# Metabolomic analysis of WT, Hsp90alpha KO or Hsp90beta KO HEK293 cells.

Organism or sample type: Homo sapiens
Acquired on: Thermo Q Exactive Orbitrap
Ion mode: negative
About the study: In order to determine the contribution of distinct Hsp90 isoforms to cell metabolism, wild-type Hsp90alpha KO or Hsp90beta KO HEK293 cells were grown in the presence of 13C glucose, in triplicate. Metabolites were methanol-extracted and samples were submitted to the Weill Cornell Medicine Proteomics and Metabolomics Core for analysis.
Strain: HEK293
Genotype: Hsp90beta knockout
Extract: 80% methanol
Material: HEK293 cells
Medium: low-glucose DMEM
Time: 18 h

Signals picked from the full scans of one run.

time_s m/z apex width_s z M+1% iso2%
24 147.947 3.3e4 47 - - -
25 155.002 2.3e5 17 - - -
25 130.060 3.9e4 7 - - -
27 119.039 2.7e4 23 - - -
39 155.002 2.1e5 32 - - -
40 119.031 2.5e4 19 - - -
41 130.061 4.5e4 23 - - -
45 128.031 3.9e4 40 - - -
48 196.869 3.7e4 91 - - -
48 168.043 2.6e4 78 - - -
51 266.804 3.6e4 87 - - -
55 112.988 2.7e4 23 - - -
56 134.918 3.8e4 91 - - -
57 208.845 5.2e4 97 - - -
60 130.061 4.7e4 20 - - -
65 212.839 3.5e4 88 - - -
65 270.798 3.2e4 91 - - -
71 210.842 7.1e4 95 - - -
71 250.835 4.2e4 71 - - -
73 155.002 2.1e5 32 - - -
75 132.921 5.6e4 89 - - -
75 130.061 3.9e4 13 - - -
79 158.962 2.5e4 91 - - -
85 268.801 5.2e4 91 - - -
87 192.876 3.6e4 80 - - -
91 248.838 3.9e4 71 - - -
95 130.061 4.2e4 23 - - -
95 128.031 3.4e4 16 - - -
96 190.879 3.5e4 85 - - -
104 627.526 4.8e4 14 1 44 -
104 119.031 2.7e4 12 - - -
105 128.045 3.2e4 52 - - -
105 144.042 2.9e4 255 - - -
106 155.002 1.9e5 116 - - -
106 655.558 7.0e4 16 1 38 -
106 818.605 4.5e4 13 1 53 -
108 403.307 1.1e5 15 1 25 -
108 367.213 8.1e4 16 - - -
108 313.079 6.4e4 25 - - -
108 816.590 6.1e4 14 1 54 -
108 375.275 5.0e4 16 - - -
108 844.625 3.8e4 13 - - -
108 788.559 2.5e4 14 1 70 -
109 393.278 1.4e5 15 1 31 31
110 365.246 6.3e4 18 - - -
110 790.574 4.6e4 15 1 57 -
110 323.107 4.4e4 14 - - -
110 309.174 2.5e4 14 - - -
111 311.169 1.5e5 15 1 19 -
111 445.200 1.1e5 16 1 25 -
111 325.184 9.0e4 16 1 29 -
111 449.174 8.0e4 15 1 22 -
111 421.155 4.4e4 16 - - -
113 297.153 6.5e4 15 - - -
113 459.203 3.5e4 11 - - -
114 239.060 2.0e5 16 - - -
114 303.233 9.7e4 15 - - -
114 235.134 7.1e4 14 - - -
114 445.186 5.5e4 13 - - -
114 294.982 3.5e4 16 - - -
114 251.129 3.3e4 14 - - -
114 344.979 2.6e4 40 - - -
114 241.057 2.6e4 10 - - -
115 281.249 2.8e5 19 1 22 7
115 327.233 4.8e4 15 - - -
115 240.059 3.1e4 14 - - -
116 279.233 6.7e4 16 - - -
116 211.134 5.0e4 28 - - -
116 309.153 4.0e4 13 - - -
116 315.254 3.3e4 22 - - -
118 223.028 3.8e4 22 - - -
118 276.992 3.0e4 9 - - -
119 447.134 3.8e4 14 - - -
119 267.233 3.7e4 17 - - -
120 253.217 3.0e5 15 1 17 13
120 297.243 1.0e5 17 1 24 -
120 128.030 3.7e4 88 - - -
122 227.202 3.1e5 23 1 16 -
122 269.212 3.1e5 13 1 16 -
122 165.041 1.3e5 18 - - -
122 239.129 6.4e4 19 - - -
122 244.986 4.8e4 19 - - -
122 130.061 4.5e4 18 - - -
122 249.186 2.8e4 9 - - -
123 225.186 7.2e4 13 - - -
123 239.202 3.6e4 13 - - -
123 119.030 3.4e4 127 - - -
123 251.202 3.2e4 15 - - -
124 277.181 1.9e5 14 1 19 -
124 213.186 1.1e5 38 1 14 -
124 277.166 1.1e5 10 - - -
124 225.062 6.2e4 19 - - -
124 223.170 3.2e4 10 - - -
124 305.118 2.6e4 10 - - -
125 226.995 2.5e4 12 - - -
127 293.176 1.5e5 14 1 21 -
127 200.174 5.2e4 29 - - -
128 299.202 5.2e4 17 - - -
128 179.071 4.9e4 21 - - -
128 299.259 2.6e4 15 - - -
129 193.090 1.5e5 10 - - -
129 229.144 1.1e5 13 - - -
129 271.228 7.0e4 16 - - -
129 194.989 5.4e4 26 - - -
129 407.229 4.8e4 13 - - -
129 195.139 3.1e4 17 - - -
129 197.155 2.6e4 22 - - -
131 199.076 1.4e5 17 1 14 -
132 185.155 1.6e5 30 1 12 -
133 363.203 7.2e4 15 - - -
133 289.166 6.0e4 13 - - -
133 255.010 5.7e4 12 - - -
133 128.031 3.3e4 17 - - -
136 162.982 4.5e4 17 - - -
137 393.213 4.1e4 13 - - -
139 172.142 4.2e4 24 - - -
139 253.145 2.6e4 17 - - -
141 349.187 1.1e5 15 1 20 -
141 319.176 4.7e4 13 - - -
141 248.054 2.5e4 63 - - -
144 210.842 5.2e4 123 - - -
145 119.039 3.3e4 55 - - -
145 270.798 2.6e4 140 - - -
147 305.161 1.6e5 16 1 15 -
149 130.061 3.5e4 24 - - -
151 297.134 3.5e4 23 - - -
151 144.045 3.4e4 23 - - -
151 335.171 3.1e4 16 - - -
152 357.155 3.1e4 19 - - -
156 130.061 3.8e4 5 - - -
157 150.002 3.1e5 24 1 7 -
159 190.879 3.3e4 134 - - -
159 128.045 3.2e4 60 - - -
160 291.145 1.1e5 17 1 20 -
160 261.134 5.2e4 19 - - -
161 266.803 3.0e4 65 - - -
161 187.007 2.7e4 12 - - -
163 130.060 3.2e4 9 - - -
164 250.835 4.1e4 132 - - -
164 214.884 2.5e4 139 - - -
165 239.033 7.1e4 16 - - -
165 248.838 3.3e4 136 - - -
168 221.118 2.5e5 13 1 13 -
168 212.839 2.7e4 119 - - -
171 247.119 2.3e5 11 1 13 -
172 301.107 2.7e5 12 1 12 32
172 265.131 2.3e5 11 1 14 -
172 192.876 2.8e4 154 - - -
173 242.176 8.2e4 7 - - -
173 277.060 2.9e4 7 - - -
173 328.126 2.6e4 15 - - -
176 188.039 1.1e5 9 - - -
177 158.962 2.8e4 223 - - -
179 119.039 3.3e4 63 - - -
180 180.926 3.4e4 226 - - -
181 200.889 3.5e4 196 - - -
184 129.050 2.9e4 7 - - -
188 172.991 6.4e4 17 - - -
188 135.051 2.7e4 157 - - -
189 156.965 8.3e4 226 - - -
191 356.104 1.8e5 37 1 15 -
191 165.979 8.4e4 16 - - -
191 332.059 7.0e4 41 - - -
191 361.120 3.7e4 37 - - -
191 334.056 2.9e4 33 - - -
193 118.952 2.6e4 263 - - -
195 233.041 5.4e4 37 - - -
195 128.030 3.1e4 56 - - -
196 296.082 4.8e4 39 - - -
197 211.059 1.0e5 31 - - -
197 129.051 5.2e4 17 - - -
199 189.011 2.7e4 41 - - -
200 169.048 6.1e4 31 - - -
201 293.055 2.4e5 25 - - -
203 295.052 8.5e4 23 - - -
203 129.051 5.3e4 28 - - -
203 198.892 5.2e4 174 - - -
203 271.067 2.8e4 25 - - -
204 187.014 8.2e4 48 - - -
204 129.060 4.6e4 32 - - -
204 257.078 3.6e4 21 - - -
204 320.073 3.5e4 24 - - -
204 129.062 2.5e4 24 - - -
205 317.099 1.6e5 24 1 17 -
208 294.058 2.7e4 23 - - -
209 165.078 1.5e5 24 - - -
209 149.061 4.2e4 61 - - -
211 125.036 2.2e5 36 1 8 -
211 119.039 3.3e4 44 - - -
216 119.030 3.1e4 15 - - -
219 152.937 2.8e4 219 - - -
229 168.914 3.3e4 202 - - -
231 236.093 4.4e4 34 - - -
232 204.043 2.9e5 18 1 8 34
232 226.025 4.1e4 18 - - -
233 202.109 1.1e5 46 - - -
235 150.056 1.7e5 24 - - -
235 250.070 4.0e4 17 - - -
237 159.030 1.1e5 49 - - -
237 119.031 2.8e4 9 - - -
